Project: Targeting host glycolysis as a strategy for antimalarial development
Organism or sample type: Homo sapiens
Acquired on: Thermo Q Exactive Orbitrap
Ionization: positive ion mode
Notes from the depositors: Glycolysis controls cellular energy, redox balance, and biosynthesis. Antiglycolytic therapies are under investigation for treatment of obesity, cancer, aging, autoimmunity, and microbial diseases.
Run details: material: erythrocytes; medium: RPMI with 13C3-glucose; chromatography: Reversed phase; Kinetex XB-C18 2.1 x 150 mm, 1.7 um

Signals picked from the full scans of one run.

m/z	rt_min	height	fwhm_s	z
185.117	0.09	5.8e4	8	-
126.092	0.09	5.7e4	4	-
162.055	0.09	5.0e4	5	-
151.087	0.09	4.9e4	5	-
199.108	0.09	4.9e4	9	-
150.091	0.10	5.0e4	15	-
147.055	0.10	4.1e4	5	-
74.064	0.11	8.3e4	5	-
178.123	0.11	4.9e4	5	-
183.077	0.14	4.6e4	10	-
200.092	0.17	5.6e4	6	-
120.048	0.17	5.5e4	3	-
190.050	0.17	4.9e4	5	-
219.196	0.17	4.7e4	7	-
191.179	0.17	4.5e4	5	-
156.138	0.18	4.7e4	14	-
87.064	0.19	4.6e4	5	-
185.117	0.22	6.1e4	6	-
153.102	0.22	5.0e4	8	-
79.029	0.23	6.9e4	8	-
131.114	0.23	5.7e4	15	-
142.098	0.23	5.5e4	5	-
120.048	0.24	5.2e4	9	-
101.035	0.26	5.6e4	17	-
182.081	0.26	5.3e4	16	-
126.092	0.26	4.9e4	10	-
213.142	0.26	4.5e4	6	-
178.058	0.27	4.8e4	7	-
156.077	0.28	5.5e4	17	-
371.316	0.28	5.3e4	9	-
349.054	0.28	4.7e4	5	-
154.050	0.29	4.9e4	10	-
131.123	0.30	7.7e4	15	-
185.117	0.32	5.3e4	3	-
165.128	0.32	4.9e4	3	-
373.098	0.33	5.4e4	5	-
174.113	0.34	5.7e4	9	-
148.116	0.34	5.6e4	15	-
186.113	0.34	5.1e4	5	-
213.941	0.36	6.7e4	11	-
193.930	0.37	2.2e5	11	-
126.972	0.37	2.2e5	14	-
133.927	0.37	2.2e5	10	-
151.938	0.38	2.8e5	9	-
174.953	0.38	2.8e5	9	-
186.981	0.38	2.5e5	43	-
112.018	0.38	1.8e5	19	-
136.953	0.38	1.7e5	9	-
139.963	0.38	1.5e5	9	-
162.949	0.38	1.4e5	8	-
178.946	0.38	1.3e5	9	-
163.965	0.38	1.3e5	40	-
203.931	0.38	1.3e5	9	-
72.938	0.38	1.3e5	10	-
211.941	0.38	1.2e5	11	-
108.914	0.38	1.2e5	8	-
140.996	0.38	1.1e5	22	-
126.925	0.38	1.1e5	8	-
229.907	0.38	9.9e4	8	-
145.955	0.38	9.5e4	20	-
180.990	0.38	8.7e4	7	-
118.968	0.38	8.6e4	21	-
221.941	0.38	8.4e4	6	-
142.959	0.38	7.6e4	8	-
185.116	0.38	7.6e4	24	-
129.979	0.38	7.3e4	11	-
158.972	0.38	6.5e4	5	-
146.935	0.38	6.4e4	4	-
236.957	0.38	6.3e4	8	-
198.925	0.38	6.2e4	5	-
144.938	0.39	1.8e5	9	-
155.974	0.39	1.1e5	24	-
90.508	0.39	9.5e4	38	-
157.974	0.39	9.1e4	8	-
205.928	0.39	8.9e4	8	-
97.515	0.39	8.4e4	8	-
99.014	0.39	8.1e4	5	-
117.960	0.40	1.2e5	41	-
98.014	0.40	6.5e4	7	-
89.508	0.41	2.5e5	9	-
111.969	0.41	1.9e5	11	-
185.965	0.41	1.7e5	11	-
87.005	0.41	1.6e5	9	-
156.991	0.41	1.1e5	39	-
234.957	0.41	9.5e4	10	-
112.967	0.41	9.5e4	11	-
150.951	0.41	8.0e4	6	-
114.965	0.41	7.8e4	9	-
126.956	0.41	7.8e4	48	-
78.000	0.41	5.6e4	6	-
133.975	0.42	1.0e5	18	-
165.983	0.42	9.9e4	26	-
118.943	0.43	2.4e5	9	-
107.951	0.43	2.3e5	44	-
90.948	0.43	1.9e5	12	-
98.962	0.43	7.7e4	16	-
125.961	0.45	2.2e5	42	-
280.868	0.45	6.4e4	5	-
89.941	0.45	5.9e4	13	-
327.008	0.45	5.8e4	27	-
223.169	0.45	5.4e4	31	-
140.962	0.46	9.9e4	16	-
183.113	0.46	6.0e4	34	-
303.884	0.47	2.2e5	18	-
187.134	0.47	8.5e4	32	-
355.855	0.47	6.6e4	12	-
173.117	0.47	6.4e4	30	-
100.113	0.47	5.7e4	5	-
275.889	0.49	1.0e5	14	-
121.967	0.49	7.4e4	22	-
175.942	0.49	7.3e4	11	-
223.944	0.49	6.7e4	29	-
126.092	0.52	5.7e4	7	-
175.112	0.52	4.9e4	4	-
156.966	0.54	1.5e5	49	-
131.123	0.54	7.0e4	9	-
157.086	0.54	5.5e4	7	-
377.263	0.55	5.9e4	4	-
181.097	0.55	5.9e4	11	-
239.089	0.55	5.2e4	12	-
126.078	0.55	5.2e4	9	-
86.033	0.56	5.1e4	9	-
192.160	0.58	7.0e4	14	-
189.066	0.58	6.0e4	24	-
158.003	0.59	7.8e4	54	-
85.041	0.59	6.8e4	10	-
131.071	0.59	6.4e4	7	-
115.059	0.59	6.3e4	30	-
131.114	0.59	6.0e4	11	-
140.045	0.59	5.9e4	31	-
197.190	0.59	5.4e4	5	-
148.116	0.60	6.0e4	7	-
227.983	0.60	5.6e4	4	-
329.005	0.60	5.4e4	7	-
131.123	0.61	7.2e4	7	-
159.965	0.61	6.5e4	38	-
211.941	0.61	5.6e4	7	-
116.962	0.61	4.9e4	3	-
228.232	0.61	4.7e4	7	-
74.063	0.63	1.1e5	11	-
91.058	0.63	7.0e4	28	-
100.080	0.63	6.1e4	25	-
162.998	0.63	5.5e4	6	-
219.196	0.65	5.6e4	18	-
188.128	0.65	5.1e4	9	-
126.092	0.65	4.9e4	5	-
307.083	0.66	9.4e4	49	-
204.967	0.66	6.4e4	39	-
284.961	0.66	6.2e4	24	-
245.078	0.67	7.3e4	30	-
377.263	0.67	5.0e4	6	-
141.055	0.68	6.1e4	17	-
185.129	0.68	6.0e4	30	-
197.190	0.68	5.9e4	5	-
392.288	0.68	5.9e4	33	-
150.055	0.68	5.1e4	11	-
186.112	0.70	4.9e4	10	-
261.110	0.74	1.2e5	40	-
238.928	0.74	8.9e4	53	-
136.105	0.74	8.0e4	34	-
185.117	0.74	7.5e4	22	-
158.118	0.74	6.5e4	17	-
86.033	0.74	6.0e4	15	-
116.962	0.74	5.8e4	15	-
181.951	0.74	5.8e4	11	-
100.113	0.74	5.4e4	19	-
172.133	0.74	4.8e4	9	-
201.008	0.75	1.1e5	40	-
266.233	0.75	9.7e4	50	-
112.087	0.75	5.2e4	12	-
174.113	0.75	5.1e4	17	-
165.066	0.75	4.8e4	9	-
202.988	0.77	6.4e4	22	-
118.968	0.77	6.0e4	16	-
180.066	0.77	5.8e4	19	-
134.060	0.77	5.8e4	12	-
148.116	0.77	5.4e4	15	-
123.092	0.77	5.4e4	11	-
227.983	0.77	4.7e4	5	-
131.123	0.78	7.4e4	9	-
157.061	0.78	5.6e4	22	-
101.035	0.78	5.4e4	22	-
303.058	0.79	2.0e5	40	-
217.957	0.79	1.9e5	40	-
108.081	0.79	5.9e4	22	-
209.190	0.79	5.6e4	13	-
121.966	0.79	5.5e4	10	-
191.082	0.79	5.5e4	13	-
175.112	0.79	5.4e4	17	-
130.008	0.79	4.7e4	7	-
165.128	0.79	4.6e4	6	-
182.093	0.80	6.1e4	31	-
182.081	0.80	5.6e4	6	-
236.939	0.80	5.3e4	5	-
142.050	0.80	5.3e4	11	-
240.165	0.80	5.2e4	5	-
157.086	0.83	5.8e4	15	-
130.131	0.85	5.3e4	7	-
150.014	0.86	8.2e4	53	-
139.058	0.86	6.3e4	7	-
